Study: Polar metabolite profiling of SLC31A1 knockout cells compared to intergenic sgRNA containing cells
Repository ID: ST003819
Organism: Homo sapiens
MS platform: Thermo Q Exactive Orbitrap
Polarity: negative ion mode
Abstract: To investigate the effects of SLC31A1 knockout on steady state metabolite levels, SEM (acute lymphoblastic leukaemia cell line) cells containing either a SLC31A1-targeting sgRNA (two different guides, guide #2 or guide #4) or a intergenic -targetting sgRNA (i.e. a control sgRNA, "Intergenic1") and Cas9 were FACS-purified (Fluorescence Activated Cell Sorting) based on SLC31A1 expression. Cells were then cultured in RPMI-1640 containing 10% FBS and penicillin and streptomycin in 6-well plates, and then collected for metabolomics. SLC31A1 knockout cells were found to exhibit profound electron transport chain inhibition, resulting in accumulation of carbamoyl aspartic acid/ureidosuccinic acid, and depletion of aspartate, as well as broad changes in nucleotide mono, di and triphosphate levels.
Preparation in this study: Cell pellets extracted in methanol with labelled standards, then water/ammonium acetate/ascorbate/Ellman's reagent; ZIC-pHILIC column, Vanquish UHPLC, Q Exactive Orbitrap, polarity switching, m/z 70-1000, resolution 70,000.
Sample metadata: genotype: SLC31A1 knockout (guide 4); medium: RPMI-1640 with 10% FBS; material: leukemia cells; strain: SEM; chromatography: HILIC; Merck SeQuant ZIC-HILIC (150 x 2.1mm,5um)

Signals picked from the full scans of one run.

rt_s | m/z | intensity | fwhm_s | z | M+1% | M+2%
538 | 196.025 | 1.7e7 | 10 | 1 | 8 | -
538 | 94.981 | 7.4e6 | 20 | - | - | -
539 | 371.019 | 1.2e7 | 20 | 1 | 15 | 4
539 | 331.072 | 9.8e6 | 30 | - | - | -
539 | 195.051 | 3.7e6 | 10 | - | - | -
540 | 339.074 | 2.8e8 | 11 | 1 | 11 | 2
540 | 338.078 | 6.9e7 | 13 | - | - | -
540 | 373.045 | 7.9e6 | 10 | 1 | 13 | -
541 | 165.040 | 8.9e8 | 10 | 1 | 6 | 1
541 | 355.034 | 7.2e6 | 8 | 1 | 11 | -
543 | 331.088 | 6.2e6 | 10 | 1 | 10 | 5
543 | 451.021 | 2.8e6 | 10 | 1 | 17 | -
544 | 193.035 | 3.9e6 | 16 | - | - | -
549 | 166.998 | 3.4e6 | 15 | - | - | -
552 | 321.083 | 2.7e6 | 14 | 1 | 14 | -
555 | 279.053 | 6.5e6 | 20 | - | - | -
556 | 307.048 | 4.1e6 | 25 | - | - | -
559 | 145.062 | 1.1e7 | 9 | 1 | 5 | -
559 | 123.999 | 3.0e6 | 37 | - | - | -
560 | 293.051 | 2.9e7 | 56 | 1 | 12 | 2
560 | 467.085 | 3.5e6 | 32 | 1 | 20 | 5
561 | 217.047 | 1.2e7 | 9 | 1 | 8 | -
562 | 349.078 | 3.0e7 | 17 | 1 | 15 | 3
562 | 94.981 | 1.4e7 | 97 | - | - | -
563 | 217.035 | 1.3e7 | 12 | 1 | 9 | 2
563 | 419.064 | 2.7e6 | 14 | 1 | 21 | -
566 | 124.007 | 1.6e7 | 12 | 1 | 3 | 4
567 | 207.051 | 4.7e6 | 9 | 1 | 8 | -
567 | 235.046 | 3.7e6 | 25 | 1 | 10 | -
569 | 409.099 | 1.8e7 | 36 | 1 | 17 | 4
572 | 323.062 | 7.3e6 | 15 | 1 | 14 | 3
572 | 169.014 | 4.4e6 | 12 | 1 | 9 | -
572 | 200.056 | 3.5e6 | 12 | 1 | 11 | -
574 | 245.030 | 6.6e6 | 13 | 1 | 12 | -
574 | 187.025 | 4.2e6 | 12 | 1 | 10 | -
574 | 188.057 | 3.1e6 | 9 | 1 | 7 | -
575 | 226.036 | 6.2e6 | 12 | 1 | 10 | -
576 | 244.046 | 2.6e6 | 23 | - | - | -
579 | 198.041 | 6.1e6 | 14 | 1 | 9 | -
581 | 185.009 | 4.1e6 | 13 | 1 | 8 | -
582 | 177.041 | 4.6e6 | 10 | 1 | 7 | -
583 | 379.088 | 4.0e7 | 25 | 1 | 15 | -
585 | 255.015 | 7.1e6 | 14 | 1 | 13 | -
585 | 305.051 | 4.7e6 | 38 | - | - | -
585 | 74.025 | 2.8e6 | 10 | - | - | -
586 | 277.056 | 5.4e6 | 23 | - | - | -
587 | 104.035 | 2.8e6 | 13 | - | - | -
589 | 203.020 | 1.1e7 | 14 | 1 | 8 | -
591 | 146.046 | 8.0e7 | 10 | 1 | 6 | 1
591 | 182.059 | 4.3e6 | 13 | 1 | 6 | -
591 | 96.969 | 3.8e6 | 13 | - | - | -
592 | 128.035 | 1.9e7 | 11 | 1 | 5 | -
592 | 275.041 | 1.3e7 | 11 | 1 | 10 | 2
593 | 174.041 | 1.2e7 | 9 | 1 | 7 | -
594 | 207.051 | 4.0e6 | 10 | 1 | 8 | -
597 | 134.046 | 6.0e6 | 14 | 1 | 5 | -
597 | 229.035 | 3.4e6 | 13 | 1 | 11 | -
598 | 333.046 | 1.1e7 | 11 | 1 | 15 | 2
598 | 197.009 | 3.4e6 | 26 | 1 | 9 | -
599 | 75.009 | 2.5e7 | 5 | - | - | -
599 | 201.040 | 1.9e7 | 10 | 1 | 9 | 2
599 | 247.046 | 9.8e6 | 28 | 1 | 11 | -
599 | 265.056 | 6.7e6 | 13 | 1 | 11 | -
599 | 193.035 | 4.5e6 | 10 | 1 | 6 | -
599 | 182.010 | 3.7e6 | 14 | 1 | 7 | -
602 | 503.054 | 1.7e7 | 13 | 1 | 19 | 9
602 | 304.061 | 4.6e6 | 12 | 1 | 11 | -
604 | 75.009 | 6.1e7 | 12 | 1 | 2 | 1
604 | 335.043 | 3.3e6 | 13 | 1 | 12 | -
605 | 391.032 | 5.6e6 | 8 | 1 | 15 | -
605 | 425.003 | 3.0e6 | 8 | 1 | 16 | -
606 | 75.009 | 6.2e7 | 5 | 1 | 2 | 1
606 | 191.020 | 2.3e7 | 12 | 1 | 7 | 1
606 | 171.006 | 1.2e7 | 10 | 1 | 3 | -
606 | 212.020 | 1.1e7 | 13 | 1 | 10 | -
606 | 363.034 | 4.4e6 | 8 | 1 | 9 | -
606 | 426.022 | 3.8e6 | 13 | 1 | 12 | 4
610 | 187.025 | 4.1e6 | 12 | - | - | -
613 | 274.057 | 1.2e7 | 17 | 1 | 11 | 2
615 | 222.062 | 3.0e6 | 12 | 1 | 8 | -
617 | 164.056 | 3.0e7 | 17 | 1 | 6 | 1
617 | 193.035 | 4.6e6 | 10 | 1 | 6 | -
617 | 320.062 | 3.5e6 | 20 | 1 | 36 | 6
619 | 291.036 | 4.4e6 | 13 | 1 | 12 | -
619 | 606.074 | 3.4e6 | 13 | 1 | 19 | 6
620 | 147.030 | 1.4e7 | 14 | 1 | 5 | -
620 | 117.019 | 1.2e7 | 9 | 1 | 4 | -
620 | 89.024 | 6.6e6 | 12 | 1 | 4 | -
620 | 261.061 | 6.4e6 | 22 | 1 | 13 | -
620 | 228.051 | 4.4e6 | 12 | 1 | 8 | -
621 | 163.025 | 5.2e7 | 13 | - | - | -
624 | 277.943 | 6.7e6 | 16 | - | - | -
625 | 153.997 | 3.2e7 | 149 | - | - | -
625 | 231.051 | 1.4e7 | 9 | 1 | 11 | 1
625 | 231.015 | 5.2e6 | 10 | 1 | 10 | -
627 | 157.014 | 4.4e6 | 10 | 1 | 7 | -
628 | 335.062 | 4.1e6 | 13 | 1 | 13 | 3
629 | 75.009 | 1.5e7 | 5 | - | - | -
631 | 281.051 | 4.0e6 | 13 | 1 | 13 | -
632 | 75.009 | 2.8e7 | 5 | - | - | -
634 | 145.014 | 7.1e6 | 12 | 1 | 5 | -
634 | 101.024 | 2.8e6 | 12 | 1 | 5 | -
635 | 325.078 | 6.8e6 | 13 | 1 | 13 | 3
636 | 207.015 | 4.2e7 | 14 | 1 | 7 | 2
636 | 75.009 | 3.4e7 | 5 | 1 | 2 | 1
636 | 164.028 | 3.2e6 | 13 | 1 | 21 | -
637 | 423.022 | 4.1e7 | 10 | 1 | 14 | 4
637 | 422.026 | 1.1e7 | 10 | - | - | -
637 | 415.037 | 1.0e7 | 13 | 1 | 15 | 4
638 | 75.009 | 3.2e7 | 8 | 1 | 2 | 1
640 | 171.030 | 5.1e6 | 12 | 1 | 7 | -
642 | 242.031 | 3.9e6 | 10 | 1 | 10 | -
643 | 205.035 | 2.8e6 | 13 | 1 | 9 | -
645 | 105.019 | 3.2e7 | 5 | - | - | -
645 | 103.004 | 6.2e6 | 8 | 1 | 4 | -
645 | 245.971 | 4.3e6 | 13 | 1 | 11 | 5
646 | 94.980 | 9.5e6 | 13 | - | - | -
649 | 187.025 | 5.1e6 | 12 | 1 | 10 | -
650 | 175.025 | 2.8e6 | 12 | 1 | 7 | -
652 | 105.019 | 1.2e8 | 14 | 1 | 3 | 1
652 | 363.001 | 1.0e8 | 12 | 1 | 11 | 3
652 | 362.005 | 2.5e7 | 12 | - | - | -
652 | 177.004 | 1.7e7 | 16 | 1 | 5 | 2
653 | 396.972 | 5.4e6 | 15 | 1 | 14 | 4
654 | 133.014 | 8.2e7 | 10 | 1 | 4 | 1
654 | 319.012 | 1.2e7 | 10 | 1 | 10 | 2
654 | 115.004 | 7.8e6 | 8 | 1 | 3 | -
654 | 349.022 | 6.6e6 | 18 | - | - | -
654 | 318.015 | 3.0e6 | 9 | - | - | -
654 | 193.035 | 2.6e6 | 15 | - | - | -
655 | 179.056 | 2.1e7 | 10 | 1 | 6 | 1
657 | 422.038 | 7.6e6 | 8 | 1 | 12 | 3
658 | 192.051 | 1.0e7 | 10 | 1 | 8 | -
658 | 94.980 | 8.6e6 | 14 | - | - | -
659 | 505.988 | 1.6e7 | 13 | 1 | 12 | 3
660 | 170.994 | 7.5e6 | 10 | 1 | 7 | -
660 | 527.957 | 3.3e6 | 13 | 1 | 25 | 16
660 | 99.009 | 2.7e6 | 12 | 1 | 5 | -
661 | 393.067 | 3.8e6 | 14 | 1 | 15 | 3
662 | 234.062 | 3.0e6 | 10 | 1 | 9 | -
664 | 119.035 | 4.2e6 | 9 | - | - | -
665 | 217.035 | 2.3e7 | 14 | 1 | 9 | 2
665 | 136.033 | 5.4e6 | 5 | - | - | -
665 | 247.046 | 3.5e6 | 10 | 1 | 10 | 14
666 | 393.012 | 3.6e7 | 22 | 1 | 13 | 3
666 | 311.062 | 1.3e7 | 12 | 1 | 11 | 3
666 | 392.016 | 8.6e6 | 22 | - | - | -
667 | 379.033 | 4.6e6 | 21 | 1 | 14 | 3
667 | 198.004 | 4.2e6 | 12 | 1 | 9 | -
669 | 191.020 | 1.2e7 | 12 | 1 | 6 | 1
672 | 135.030 | 3.6e8 | 15 | 1 | 5 | 1
672 | 207.015 | 7.6e7 | 14 | 1 | 7 | -
672 | 261.025 | 3.4e6 | 13 | 1 | 10 | -
673 | 423.022 | 2.0e8 | 17 | 1 | 14 | 4
673 | 422.026 | 4.7e7 | 17 | - | - | -
673 | 456.993 | 5.4e6 | 14 | 1 | 18 | 9
674 | 351.038 | 2.9e6 | 27 | - | - | -
674 | 415.037 | 2.7e6 | 16 | 1 | 19 | -
676 | 75.009 | 6.2e6 | 3 | - | - | -
677 | 279.036 | 3.9e6 | 14 | 1 | 11 | -
677 | 275.041 | 2.5e6 | 17 | 1 | 15 | -
678 | 273.025 | 6.8e6 | 13 | 1 | 12 | -
678 | 176.020 | 2.8e6 | 10 | - | - | -
681 | 94.981 | 8.0e6 | 31 | - | - | -
682 | 309.046 | 4.4e6 | 13 | 1 | 12 | -
683 | 136.033 | 7.9e6 | 15 | - | - | -
684 | 132.030 | 3.7e6 | 7 | - | - | -
684 | 175.036 | 3.2e6 | 9 | 1 | 6 | -
685 | 163.025 | 1.2e7 | 8 | - | - | -
688 | 249.025 | 3.7e6 | 10 | 1 | 10 | -
688 | 341.073 | 3.5e6 | 12 | - | - | -
689 | 182.010 | 6.0e6 | 10 | 1 | 10 | -
694 | 335.006 | 3.9e7 | 16 | 1 | 10 | 3
694 | 334.010 | 1.0e7 | 16 | - | - | -
696 | 75.009 | 1.1e7 | 23 | 1 | 2 | -
697 | 118.998 | 2.3e8 | 13 | 1 | 4 | 1
697 | 246.990 | 6.7e7 | 9 | 1 | 7 | 2
697 | 245.994 | 1.7e7 | 9 | - | - | -
697 | 358.938 | 9.3e6 | 12 | 1 | 12 | 7
697 | 280.961 | 8.0e6 | 10 | 1 | 5 | 4
697 | 72.993 | 7.7e6 | 13 | 1 | 3 | -
697 | 263.021 | 3.0e6 | 16 | - | - | -
697 | 203.000 | 2.7e6 | 9 | 1 | 6 | -
697 | 192.981 | 2.6e6 | 12 | - | - | -
698 | 291.016 | 4.5e6 | 14 | 1 | 10 | -
699 | 149.009 | 4.9e6 | 13 | 1 | 5 | -
704 | 335.043 | 1.3e7 | 22 | 1 | 12 | 3
706 | 303.036 | 4.2e6 | 9 | 1 | 11 | -
706 | 334.046 | 3.4e6 | 20 | - | - | -
707 | 88.988 | 1.5e7 | 3 | - | - | -
707 | 425.038 | 8.9e6 | 7 | 1 | 13 | -
707 | 337.022 | 5.9e6 | 8 | 1 | 11 | 3
707 | 221.030 | 3.3e6 | 9 | 1 | 9 | -
710 | 165.040 | 5.8e7 | 12 | 1 | 5 | 1
710 | 209.030 | 2.6e7 | 12 | 1 | 7 | 2
710 | 427.054 | 9.5e6 | 6 | 1 | 13 | 4
710 | 179.020 | 3.8e6 | 18 | 1 | 7 | -
710 | 147.030 | 3.2e6 | 13 | - | - | -
711 | 88.988 | 1.9e8 | 5 | - | - | -
711 | 304.996 | 6.3e6 | 8 | 1 | 11 | -
711 | 279.036 | 4.1e6 | 9 | 1 | 11 | -
712 | 307.011 | 2.8e7 | 12 | 1 | 9 | 2
712 | 306.015 | 6.8e6 | 12 | - | - | -
712 | 418.959 | 2.7e6 | 14 | 1 | 17 | 8
712 | 233.011 | 2.6e6 | 17 | - | - | -
714 | 322.971 | 5.0e6 | 12 | 1 | 9 | 3
714 | 221.939 | 2.9e6 | 14 | - | - | -
715 | 220.939 | 7.5e7 | 13 | 1 | 4 | 3
715 | 148.955 | 3.1e7 | 13 | 1 | 3 | 4
715 | 226.932 | 4.1e6 | 14 | - | - | -
715 | 277.001 | 3.2e6 | 13 | 1 | 9 | -
717 | 88.988 | 2.6e8 | 12 | 1 | 2 | 1
717 | 204.980 | 2.7e6 | 9 | - | - | -
718 | 298.917 | 5.6e7 | 15 | - | - | -
718 | 299.916 | 5.3e6 | 15 | 1 | 28 | -
718 | 300.914 | 3.7e6 | 14 | - | - | -
718 | 154.947 | 3.6e6 | 15 | - | - | -
722 | 482.961 | 3.9e6 | 12 | 1 | 10 | -
724 | 376.894 | 2.7e6 | 17 | - | - | -
725 | 191.020 | 1.7e7 | 10 | 1 | 7 | 2
728 | 232.046 | 9.0e6 | 14 | 1 | 8 | -
732 | 219.015 | 4.1e6 | 12 | 1 | 8 | -
734 | 94.981 | 8.7e6 | 36 | - | - | -
741 | 248.041 | 1.3e7 | 12 | 1 | 8 | 2
741 | 221.030 | 1.3e7 | 12 | 1 | 8 | 2
741 | 204.051 | 1.2e7 | 12 | 1 | 8 | 1
748 | 207.015 | 3.4e6 | 16 | 1 | 7 | -
750 | 88.988 | 1.6e7 | 7 | - | - | -
750 | 249.025 | 8.8e6 | 12 | 1 | 10 | 2
751 | 153.997 | 6.2e7 | 28 | - | - | -
751 | 123.999 | 9.0e6 | 28 | - | - | -
754 | 337.041 | 5.7e6 | 13 | 1 | 14 | 4
758 | 319.031 | 1.5e7 | 12 | 1 | 12 | 2
761 | 133.014 | 2.6e6 | 7 | 1 | 5 | -
762 | 199.982 | 7.7e6 | 48 | - | - | -
763 | 198.990 | 1.3e7 | 49 | - | - | -
765 | 94.980 | 9.0e6 | 35 | - | - | -
767 | 155.993 | 3.2e6 | 49 | - | - | -
770 | 197.987 | 1.7e8 | 49 | - | - | -
770 | 153.997 | 7.4e7 | 26 | 1 | 7 | -
770 | 307.031 | 2.2e7 | 13 | 1 | 12 | 2
770 | 123.999 | 1.1e7 | 26 | - | - | -
770 | 106.996 | 5.8e6 | 48 | 1 | 8 | 7
775 | 219.015 | 2.7e6 | 12 | 1 | 10 | -
776 | 129.019 | 4.2e6 | 13 | 1 | 7 | -
778 | 349.041 | 5.3e6 | 14 | 1 | 14 | 4
782 | 337.041 | 1.4e7 | 14 | 1 | 13 | 3
785 | 189.004 | 1.8e7 | 12 | 1 | 7 | 1
795 | 116.983 | 9.4e6 | 25 | 1 | 3 | 1
801 | 271.009 | 6.1e6 | 13 | 1 | 11 | 2
802 | 307.031 | 1.2e7 | 28 | 1 | 11 | 3
806 | 159.030 | 7.0e6 | 13 | 1 | 7 | -
808 | 277.020 | 1.6e7 | 12 | 1 | 11 | 2
808 | 231.015 | 6.6e6 | 13 | 1 | 9 | 2
808 | 163.025 | 4.1e6 | 12 | 1 | 5 | -
813 | 337.041 | 1.3e7 | 14 | 1 | 12 | 3
813 | 94.981 | 8.7e6 | 31 | - | - | -
825 | 94.981 | 8.9e6 | 12 | - | - | -
830 | 320.063 | 8.4e6 | 13 | 1 | 14 | 3
830 | 302.052 | 5.2e6 | 13 | 1 | 12 | 2
836 | 94.981 | 8.9e6 | 11 | - | - | -
838 | 140.983 | 6.0e6 | 11 | 1 | 5 | -
844 | 157.014 | 2.9e6 | 13 | 1 | 7 | -
851 | 94.981 | 8.9e6 | 20 | - | - | -
859 | 94.981 | 8.5e6 | 6 | - | - | -
894 | 94.981 | 8.4e6 | 8 | - | - | -
904 | 94.981 | 8.6e6 | 11 | - | - | -
915 | 94.981 | 8.3e6 | 6 | - | - | -
920 | 259.009 | 2.5e6 | 13 | 1 | 11 | -
925 | 271.009 | 2.2e7 | 13 | 1 | 11 | 2
927 | 335.026 | 2.6e6 | 14 | 1 | 12 | 4
932 | 94.981 | 8.3e6 | 50 | - | - | -
932 | 275.004 | 6.4e6 | 12 | 1 | 10 | 2
933 | 238.892 | 2.8e6 | 17 | - | - | -
959 | 271.009 | 1.3e7 | 13 | 1 | 12 | 2
964 | 287.004 | 2.6e6 | 17 | 1 | 12 | 2
969 | 94.981 | 7.9e6 | 7 | - | - | -
975 | 94.981 | 7.9e6 | 36 | - | - | -
1013 | 94.981 | 8.1e6 | 24 | - | - | -
1045 | 94.981 | 8.0e6 | 12 | - | - | -
1056 | 172.958 | 3.6e6 | 49 | - | - | -
1083 | 612.799 | 1.8e7 | 17 | 1 | 8 | 3
1083 | 824.729 | 1.1e7 | 17 | 1 | 11 | 5
1083 | 665.780 | 4.8e6 | 15 | 1 | 10 | -
1083 | 930.693 | 4.6e6 | 16 | 1 | 16 | 8
1083 | 632.795 | 3.9e6 | 16 | 1 | 14 | -
1083 | 738.759 | 3.4e6 | 15 | - | - | -
1083 | 771.748 | 3.0e6 | 14 | 1 | 9 | -
1083 | 453.850 | 2.6e6 | 16 | 1 | 8 | -
1085 | 162.960 | 1.1e8 | 24 | 1 | 1 | -
1085 | 228.932 | 1.1e8 | 23 | 1 | 2 | 2
1085 | 400.868 | 7.6e7 | 20 | 1 | 5 | 2
1085 | 334.896 | 6.9e7 | 21 | 1 | 4 | 2
1085 | 294.904 | 5.8e7 | 21 | 1 | 4 | 2
1085 | 188.939 | 3.9e7 | 23 | 1 | 2 | 1
1085 | 122.967 | 3.9e7 | 26 | - | - | -
1085 | 268.924 | 3.5e7 | 22 | 1 | 3 | -
1085 | 440.860 | 3.1e7 | 20 | 1 | 5 | -
1085 | 347.886 | 2.6e7 | 17 | 1 | 6 | -
1085 | 367.882 | 2.2e7 | 17 | 1 | 6 | -
1085 | 506.832 | 1.8e7 | 20 | 1 | 7 | 4
1085 | 100.985 | 1.2e7 | 29 | - | - | -
1085 | 546.823 | 1.0e7 | 17 | 1 | 8 | -
1085 | 718.764 | 7.6e6 | 15 | - | - | -
1085 | 312.914 | 5.5e6 | 22 | 1 | 6 | 4
1085 | 140.978 | 5.5e6 | 26 | - | - | -
1085 | 206.950 | 5.5e6 | 23 | - | - | -
1085 | 559.815 | 4.5e6 | 14 | - | - | -
1085 | 685.778 | 4.0e6 | 14 | 1 | 13 | -
1085 | 80.012 | 3.5e6 | 17 | - | - | -
1085 | 314.900 | 3.2e6 | 16 | 1 | 5 | -
1085 | 145.983 | 3.1e6 | 24 | - | - | -
1085 | 579.811 | 2.7e6 | 15 | 1 | 13 | -
1086 | 166.957 | 1.1e7 | 26 | 1 | 3 | 1
1086 | 202.953 | 3.6e6 | 23 | - | - | -
1086 | 184.968 | 3.4e6 | 29 | - | - | -
1091 | 80.012 | 3.0e6 | 12 | 1 | 3 | -
1098 | 94.980 | 4.6e6 | 29 | - | - | -
1104 | 244.906 | 5.2e6 | 12 | 1 | 2 | 7
1104 | 310.878 | 3.5e6 | 12 | 1 | 4 | 7
1107 | 204.913 | 5.5e6 | 14 | 1 | 3 | 7
1107 | 178.934 | 3.4e6 | 14 | 1 | 1 | 8
1108 | 94.981 | 4.6e6 | 8 | - | - | -
1110 | 138.941 | 3.2e6 | 18 | 1 | 1 | 7
1114 | 220.887 | 4.4e6 | 16 | 1 | 3 | 15
1115 | 116.959 | 4.6e6 | 22 | 1 | 1 | 9
1123 | 94.981 | 4.8e6 | 12 | - | - | -
1170 | 94.981 | 5.2e6 | 46 | - | - | -
